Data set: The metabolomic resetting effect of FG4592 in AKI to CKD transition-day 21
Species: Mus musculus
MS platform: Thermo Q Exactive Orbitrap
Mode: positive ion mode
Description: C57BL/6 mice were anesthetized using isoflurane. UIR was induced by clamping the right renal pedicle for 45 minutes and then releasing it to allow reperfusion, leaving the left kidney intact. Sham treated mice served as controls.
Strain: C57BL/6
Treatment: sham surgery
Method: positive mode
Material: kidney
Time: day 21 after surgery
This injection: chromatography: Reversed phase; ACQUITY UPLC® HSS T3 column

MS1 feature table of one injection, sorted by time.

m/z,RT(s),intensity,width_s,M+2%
339.2,725,7.0e5,7,-
187.1,725,2.9e5,6,-
128.1,725,2.8e5,9,-
181.1,725,2.8e5,21,-
133.1,725,2.1e5,9,-
343.3,725,2.1e5,10,-
256.3,726,3.9e6,18,-
136.1,726,1.3e6,26,-
284.3,726,1.2e6,7,-
300.2,726,6.6e5,9,-
297.3,726,5.4e5,26,-
317.3,726,5.2e5,10,-
186.2,726,4.1e5,10,-
353.2,726,3.8e5,9,-
186.1,726,2.9e5,24,-
169.1,726,2.4e5,18,-
300.3,728,1.3e6,6,-
156.1,728,7.3e5,24,-
300.8,728,5.4e5,9,-
599.5,728,4.4e5,9,-
378.3,728,3.3e5,7,-
119.1,728,2.7e5,27,-
100.1,728,2.6e5,13,-
302.2,728,2.4e5,10,-
152.1,728,2.2e5,6,-
180.1,728,2.1e5,33,-
318.3,729,3.4e6,6,-
114.1,729,1.3e6,24,-
128.1,729,8.7e5,6,-
406.4,729,2.9e5,6,-
130.2,729,2.3e5,6,-
102.1,731,2.3e6,16,-
131.1,731,4.9e5,6,-
351.2,731,4.2e5,6,-
105.0,731,4.2e5,24,-
151.1,731,4.0e5,6,-
370.3,731,3.5e5,12,-
224.1,731,3.2e5,13,-
152.1,731,2.2e5,8,-
131.5,732,2.8e6,30,-
